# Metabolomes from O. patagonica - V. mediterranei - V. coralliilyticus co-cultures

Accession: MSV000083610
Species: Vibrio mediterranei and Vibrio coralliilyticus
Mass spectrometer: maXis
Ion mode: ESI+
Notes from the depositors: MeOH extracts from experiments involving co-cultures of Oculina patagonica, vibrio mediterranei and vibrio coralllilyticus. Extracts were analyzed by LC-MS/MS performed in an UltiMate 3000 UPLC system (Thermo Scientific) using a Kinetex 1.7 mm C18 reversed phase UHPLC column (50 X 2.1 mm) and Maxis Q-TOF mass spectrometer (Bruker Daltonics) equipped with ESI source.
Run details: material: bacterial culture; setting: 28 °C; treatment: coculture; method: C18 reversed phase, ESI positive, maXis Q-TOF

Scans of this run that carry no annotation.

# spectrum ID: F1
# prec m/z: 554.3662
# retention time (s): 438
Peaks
416.2573   1000
416.3329   963
431.0383   951
513.9626   927
205.0823   866
552.3990   853
390.9994   804
551.4691   804
196.8617   768
327.2364   744
//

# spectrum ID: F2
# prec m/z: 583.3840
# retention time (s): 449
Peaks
583.3900   1000
558.0132   180
365.7361   173
580.2953   132
463.2313   117
181.1204   115
151.1106   110
175.1459   94
198.9742   90
353.9919   89
//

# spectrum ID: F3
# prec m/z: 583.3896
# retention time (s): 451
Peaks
557.9915   1000
313.1929   882
254.8219   847
331.2216   835
407.3570   824
357.2039   800
351.2332   777
541.0094   765
164.0242   753
505.4637   753
//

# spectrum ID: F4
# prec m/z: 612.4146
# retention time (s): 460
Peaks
612.4162   1000
228.0463   145
532.9009   118
382.0456   112
314.2102   106
147.0424   103
385.2423   100
237.0983   97
177.0108   91
469.2299   90
//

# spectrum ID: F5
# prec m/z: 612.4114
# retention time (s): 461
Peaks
612.4179   1000
268.9905   166
371.2303   155
191.1910   152
194.9567   152
408.3103   141
529.0029   135
491.1035   131
283.8428   122
572.0079   122
//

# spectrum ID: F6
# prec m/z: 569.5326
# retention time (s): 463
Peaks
569.5279   1000
317.2494   197
553.5108   164
285.2628   147
317.2047   131
233.1118   125
313.2873   123
153.1622   119
117.0362   117
333.2710   101
//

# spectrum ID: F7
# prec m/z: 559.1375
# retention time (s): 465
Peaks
499.2935   1000
263.1190   698
301.1780   589
302.2313   574
356.0779   558
462.8972   551
358.0898   543
226.0677   496
289.0810   481
196.8352   473
//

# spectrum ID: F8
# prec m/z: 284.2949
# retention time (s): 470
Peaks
114.1051   1000
102.1070   909
130.1446   803
219.8776   713
121.1054   705
116.1229   688
176.9004   647
102.0884   623
217.0716   590
144.1137   549
//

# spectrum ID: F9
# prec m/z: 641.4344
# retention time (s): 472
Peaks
641.4294   1000
149.0387   165
469.2196   148
605.3253   120
602.2585   117
138.9144   114
343.2611   114
616.8731   113
621.4147   102
505.3585   97
//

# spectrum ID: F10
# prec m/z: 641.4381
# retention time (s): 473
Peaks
447.2493   1000
117.1169   813
238.8631   748
564.3505   738
137.0128   720
365.0337   720
476.1045   720
505.3245   720
164.9296   607
391.3111   579
//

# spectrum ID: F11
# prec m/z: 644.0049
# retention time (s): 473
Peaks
641.4236   1000
641.9391   786
641.9023   682
642.4272   387
345.8083   194
198.8462   181
107.9723   179
442.2031   172
641.3503   163
641.5432   163
//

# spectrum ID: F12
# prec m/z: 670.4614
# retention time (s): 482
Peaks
670.4706   1000
284.7944   328
623.0293   188
310.7505   174
618.9443   172
243.8266   163
396.9129   163
427.1611   154
476.7151   154
575.1691   145
//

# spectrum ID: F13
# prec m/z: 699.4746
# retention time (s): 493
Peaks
699.4818   1000
362.7738   95
516.6802   89
573.4359   73
447.2849   71
482.8573   71
446.7195   69
577.3597   66
117.0904   65
404.7314   65
//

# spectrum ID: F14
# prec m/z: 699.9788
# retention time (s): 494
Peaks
117.0811   1000
226.8620   667
430.2032   537
457.7384   530
210.0983   517
533.1747   476
182.0444   463
247.1276   442
375.2410   422
315.1843   415
//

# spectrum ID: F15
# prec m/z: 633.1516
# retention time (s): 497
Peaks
633.1505   1000
493.4308   819
237.2178   367
213.1523   352
243.1383   285
135.1174   271
494.4125   243
283.0429   221
223.0909   216
359.0388   211
//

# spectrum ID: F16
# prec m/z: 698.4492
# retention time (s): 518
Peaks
698.4550   1000
173.1121   196
244.1347   173
226.1973   171
651.3448   171
227.1259   167
191.0516   163
599.9391   148
171.1017   135
190.1163   133
//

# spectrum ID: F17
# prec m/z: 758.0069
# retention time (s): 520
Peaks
757.9993   1000
583.4351   349
587.4633   345
285.7981   312
209.1168   309
584.4212   309
205.0536   290
733.7189   272
440.1971   257
756.4938   257
//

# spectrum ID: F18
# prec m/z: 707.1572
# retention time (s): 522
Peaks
707.1537   1000
356.0608   136
359.0162   124
302.0615   121
357.0590   116
287.0006   82
301.0676   76
611.2150   74
345.0089   70
151.0398   68
//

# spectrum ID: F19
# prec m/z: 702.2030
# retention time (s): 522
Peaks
355.0611   1000
299.0686   471
359.0270   450
223.0667   419
356.0589   334
361.0408   317
358.0762   237
429.0947   213
505.1087   213
267.0094   202
//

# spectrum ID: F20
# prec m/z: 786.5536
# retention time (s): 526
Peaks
379.2386   1000
267.1037   961
181.9480   904
209.9189   894
282.8158   760
137.1358   740
591.5092   644
382.9642   625
415.9934   615
288.9936   606
//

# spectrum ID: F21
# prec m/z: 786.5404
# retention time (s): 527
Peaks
190.9157   1000
362.8988   959
384.7416   834
583.4579   812
561.0122   781
198.9804   761
331.1887   761
170.0932   750
258.8247   719
418.6936   719
//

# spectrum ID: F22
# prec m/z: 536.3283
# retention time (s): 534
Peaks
253.0412   1000
365.1740   631
252.9938   383
309.1085   373
367.1846   229
289.8116   226
307.1234   226
281.2855   214
311.2930   190
310.0943   176
//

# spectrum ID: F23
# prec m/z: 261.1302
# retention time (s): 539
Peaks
145.1074   1000
107.0733   849
138.1085   792
217.1853   642
205.0982   632
217.0962   500
209.0933   462
219.1084   462
//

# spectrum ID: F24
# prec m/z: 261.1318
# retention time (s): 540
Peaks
261.1331   1000
146.0534   110
184.1119   93
200.1295   89
177.1139   81
221.0688   65
98.9666   54
//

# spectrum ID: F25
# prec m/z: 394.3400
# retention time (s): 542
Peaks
394.3405   1000
322.2461   267
323.2444   237
134.0941   84
291.8794   57
161.1709   56
133.0889   51
142.9324   43
199.1081   40
275.1111   38
//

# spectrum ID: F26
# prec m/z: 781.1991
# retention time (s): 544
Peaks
781.1890   1000
225.0473   257
356.0305   201
223.0481   200
355.0042   185
224.0743   171
340.9963   146
269.9834   143
146.9002   135
531.4471   134
//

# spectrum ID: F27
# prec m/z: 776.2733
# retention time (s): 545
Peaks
355.0669   1000
285.0113   270
299.0592   244
356.0687   218
429.0770   192
359.0332   180
223.0647   154
371.1126   149
297.0859   138
372.1180   128
//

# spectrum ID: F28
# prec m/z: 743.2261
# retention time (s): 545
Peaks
359.0369   1000
299.0722   665
167.0465   601
281.0616   514
149.0386   496
225.0450   277
415.0365   272
355.0769   258
240.1017   250
360.0531   230
//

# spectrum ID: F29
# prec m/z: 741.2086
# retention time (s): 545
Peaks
299.0622   1000
299.0349   698
239.0977   670
355.0796   604
359.0189   558
341.0321   545
300.0711   539
281.0570   521
300.0415   467
360.0395   454
//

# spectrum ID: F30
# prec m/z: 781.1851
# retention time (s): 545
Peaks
285.0186   1000
614.0585   910
355.0924   901
359.0781   901
299.0825   868
300.0850   860
274.9221   851
342.0371   810
358.2710   802
371.1126   752
//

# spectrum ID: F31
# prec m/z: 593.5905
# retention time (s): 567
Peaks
310.3083   1000
327.3358   403
309.3253   371
311.2972   323
230.0134   113
590.6990   103
108.9778   91
308.8575   78
338.3629   76
226.9779   74
//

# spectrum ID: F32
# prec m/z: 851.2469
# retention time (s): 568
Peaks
355.0590   1000
356.0694   426
371.0854   360
299.0640   298
431.1006   297
285.0101   278
149.0474   277
429.0867   253
357.0561   226
283.0597   203
//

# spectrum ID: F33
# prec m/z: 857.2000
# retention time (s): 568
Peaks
855.2115   1000
857.2038   904
355.0662   242
190.9020   128
360.0782   117
299.0667   107
633.1467   94
227.0157   92
564.9228   91
181.9600   83
//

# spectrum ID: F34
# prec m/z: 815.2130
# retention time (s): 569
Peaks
239.0942   1000
355.0711   441
416.0256   436
299.0447   419
415.0344   406
356.0843   385
281.0472   335
268.9798   318
221.0826   305
149.0474   300
//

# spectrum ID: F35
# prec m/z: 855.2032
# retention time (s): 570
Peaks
855.1993   1000
358.0627   320
355.0646   277
357.0566   243
341.0068   224
688.9578   195
266.9973   188
728.0144   167
299.0656   160
342.0157   155
//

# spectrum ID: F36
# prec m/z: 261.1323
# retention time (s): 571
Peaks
261.1286   1000
167.0578   109
185.0639   96
244.1148   95
201.8887   91
184.1022   81
//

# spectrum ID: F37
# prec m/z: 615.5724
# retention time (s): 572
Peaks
615.5635   1000
433.2072   143
236.9632   127
165.1313   124
278.1381   124
475.9449   119
290.8936   106
527.0140   106
503.1791   101
219.0689   98
//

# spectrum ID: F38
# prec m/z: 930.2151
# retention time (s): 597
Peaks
355.0514   1000
930.2014   886
357.0648   806
297.0764   535
356.0755   521
373.0927   492
371.0938   484
360.0310   399
299.0415   378
300.0515   354
//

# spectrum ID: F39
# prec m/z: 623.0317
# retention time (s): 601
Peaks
623.0342   1000
540.0193   782
558.0376   341
477.9958   319
455.9961   299
475.9820   226
331.9565   208
393.9865   192
415.9835   187
478.9912   156
//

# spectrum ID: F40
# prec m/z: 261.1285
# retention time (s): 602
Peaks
179.1406   1000
215.8961   953
98.9508   921
230.8842   669
192.8678   582
202.8626   582
233.8956   582
247.9168   582
135.9683   567
193.8633   567
//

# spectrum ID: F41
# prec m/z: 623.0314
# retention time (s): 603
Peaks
623.0352   1000
540.0068   602
558.0223   331
475.9938   262
477.9947   226
541.0277   175
455.9918   151
393.9758   149
290.9396   111
415.9825   97
//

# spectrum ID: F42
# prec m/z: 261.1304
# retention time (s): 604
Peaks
261.1274   1000
139.0857   128
187.8742   102
228.8966   102
161.9122   101
151.9919   90
203.9006   88
206.0495   88
220.8717   73
192.8792   68
//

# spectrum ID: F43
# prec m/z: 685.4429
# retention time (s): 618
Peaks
685.4352   1000
667.1147   49
680.3849   46
241.1123   43
346.1631   41
450.9852   41
217.1419   37
629.3851   37
587.9488   35
150.1322   34
//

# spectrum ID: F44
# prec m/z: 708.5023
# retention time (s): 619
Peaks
495.2583   1000
551.3134   690
607.4448   673
551.2659   425
607.3644   392
551.3754   371
608.3597   340
552.3256   335
607.3319   325
495.3313   321
//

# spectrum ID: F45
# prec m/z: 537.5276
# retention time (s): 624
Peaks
282.2788   1000
283.2850   339
281.2962   220
299.3059   123
285.2332   83
336.8319   77
408.7835   63
273.7728   56
318.8014   56
254.2456   55
//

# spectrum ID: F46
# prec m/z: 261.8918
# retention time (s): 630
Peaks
112.9678   1000
260.0777   779
151.9989   750
209.0978   721
132.9811   625
245.8181   596
180.8627   481
256.8837   462
176.0019   394
//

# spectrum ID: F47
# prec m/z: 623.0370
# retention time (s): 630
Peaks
393.9892   1000
540.0322   792
475.9557   746
539.9764   746
558.0005   739
477.9904   605
331.9454   590
309.9460   509
208.9579   498
574.3928   375
//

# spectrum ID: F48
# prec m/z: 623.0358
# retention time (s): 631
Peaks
540.0115   1000
393.9733   497
623.0288   460
557.9916   272
208.9713   257
291.9315   251
477.9767   244
206.9611   220
455.9868   205
331.0944   201
//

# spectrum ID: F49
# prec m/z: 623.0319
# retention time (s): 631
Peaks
623.0400   1000
540.0095   748
539.9715   511
477.9897   363
558.0406   339
394.0698   281
540.0535   255
557.9873   241
290.0109   227
540.1052   215
//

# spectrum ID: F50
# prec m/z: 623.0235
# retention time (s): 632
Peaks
540.0372   1000
393.9971   921
475.9344   908
393.9646   834
539.9916   817
329.9179   721
476.0057   533
331.9508   471
558.0243   467
351.9993   446
//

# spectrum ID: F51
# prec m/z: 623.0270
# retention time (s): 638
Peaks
623.0229   1000
539.9880   947
558.0102   651
477.9810   408
393.9396   393
395.9752   343
414.9391   313
475.9889   288
415.9511   235
351.9599   226
//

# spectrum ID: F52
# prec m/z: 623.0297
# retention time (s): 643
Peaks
623.0386   1000
623.0207   967
539.9705   803
540.0398   717
290.9351   667
477.9700   513
289.9207   457
230.9935   354
267.9254   350
393.9137   330
//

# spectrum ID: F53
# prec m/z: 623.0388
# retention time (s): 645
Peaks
540.0074   1000
539.9683   463
559.0171   443
477.9752   434
360.0473   422
285.9511   410
359.9805   406
475.9980   406
262.8969   397
373.9489   397
//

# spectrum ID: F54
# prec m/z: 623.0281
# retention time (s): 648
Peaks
540.0024   1000
393.9513   566
477.9916   339
246.9313   315
413.9728   277
347.9974   264
229.9338   258
188.9849   253
313.9581   253
619.3401   253
//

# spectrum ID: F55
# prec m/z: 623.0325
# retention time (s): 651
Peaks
623.0378   1000
289.9630   466
457.9991   405
478.0436   405
539.9990   368
558.0682   344
226.9676   310
279.7159   276
619.3446   270
399.4225   249
//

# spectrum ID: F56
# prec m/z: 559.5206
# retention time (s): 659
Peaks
559.5138   1000
158.9671   227
154.9895   189
389.9148   157
107.9557   155
322.9478   152
202.9758   133
173.0759   130
352.9774   128
233.0081   114
//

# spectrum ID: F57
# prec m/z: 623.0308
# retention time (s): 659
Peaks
540.0131   1000
539.9824   919
477.9820   843
332.2231   609
619.3907   584
253.1137   553
583.0016   553
557.9828   528
252.0115   523
145.0119   442
//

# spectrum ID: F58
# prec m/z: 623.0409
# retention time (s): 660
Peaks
540.0291   1000
203.0547   800
541.0738   745
476.0318   731
216.9507   676
371.9794   676
274.9347   669
482.1490   662
133.0012   641
620.3724   621
//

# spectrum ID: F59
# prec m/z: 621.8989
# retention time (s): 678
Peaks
158.9646   1000
551.0292   788
204.9553   755
202.0822   709
619.9203   683
539.9965   676
268.9672   662
477.9728   603
217.0968   570
540.0292   556
//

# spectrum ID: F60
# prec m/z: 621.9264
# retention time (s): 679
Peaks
621.9266   1000
317.1905   422
415.9577   419
205.0446   413
477.9698   413
539.7814   363
267.9082   356
292.9003   338
540.0769   319
541.1658   309
//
